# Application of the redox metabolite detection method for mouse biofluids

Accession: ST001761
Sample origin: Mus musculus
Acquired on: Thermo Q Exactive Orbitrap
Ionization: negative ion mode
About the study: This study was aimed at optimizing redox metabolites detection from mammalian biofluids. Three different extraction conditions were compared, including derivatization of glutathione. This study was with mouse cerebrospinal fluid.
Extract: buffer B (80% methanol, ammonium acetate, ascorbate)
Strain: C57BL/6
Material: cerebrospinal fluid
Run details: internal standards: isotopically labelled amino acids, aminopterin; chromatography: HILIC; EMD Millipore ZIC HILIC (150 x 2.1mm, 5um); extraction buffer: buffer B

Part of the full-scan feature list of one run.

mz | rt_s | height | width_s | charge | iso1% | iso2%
199.098 | 871 | 2.4e4 | 63 | - | - | -
167.038 | 871 | 2.1e4 | 27 | - | - | -
96.985 | 871 | 2.0e4 | 60 | - | - | -
105.056 | 871 | 1.9e4 | 32 | - | - | -
228.205 | 872 | 3.4e4 | 3 | - | - | -
111.045 | 872 | 2.3e4 | 41 | - | - | -
138.942 | 872 | 2.0e4 | 35 | - | - | -
235.954 | 874 | 2.4e4 | 6 | - | - | -
248.928 | 874 | 2.0e4 | 6 | - | - | -
93.019 | 875 | 3.3e4 | 12 | - | - | -
149.097 | 875 | 3.2e4 | 132 | - | - | -
170.010 | 875 | 2.2e4 | 33 | - | - | -
239.020 | 875 | 2.2e4 | 8 | - | - | -
233.924 | 875 | 2.0e4 | 11 | - | - | -
96.977 | 877 | 7.8e4 | 12 | - | - | -
181.959 | 877 | 2.0e4 | 9 | - | - | -
169.087 | 878 | 3.6e4 | 97 | - | - | -
313.931 | 878 | 3.6e4 | 65 | - | - | -
112.040 | 878 | 1.9e4 | 44 | - | - | -
108.046 | 878 | 1.9e4 | 27 | - | - | -
172.143 | 880 | 3.8e4 | 27 | - | - | -
134.047 | 881 | 3.6e4 | 6 | - | - | -
146.966 | 883 | 7.3e4 | 12 | - | - | -
195.086 | 883 | 3.9e4 | 24 | - | - | -
93.019 | 883 | 3.0e4 | 9 | - | - | -
306.985 | 884 | 9.0e4 | 6 | - | - | -
214.000 | 884 | 6.7e4 | 201 | - | - | -
131.083 | 884 | 5.3e4 | 24 | - | - | -
257.982 | 884 | 5.2e4 | 6 | - | - | -
416.947 | 884 | 4.2e4 | 3 | - | - | -
138.094 | 886 | 4.8e4 | 23 | - | - | -
166.958 | 886 | 2.6e4 | 75 | - | - | -
166.023 | 886 | 2.1e4 | 30 | - | - | -
117.056 | 886 | 2.0e4 | 53 | - | - | -
311.059 | 886 | 1.9e4 | 20 | - | - | -
125.097 | 887 | 2.3e4 | 27 | - | - | -
205.095 | 889 | 6.0e4 | 23 | - | - | -
235.121 | 889 | 5.0e4 | 47 | - | - | -
245.087 | 889 | 2.9e4 | 14 | - | - | -
134.047 | 892 | 2.6e4 | 11 | - | - | -
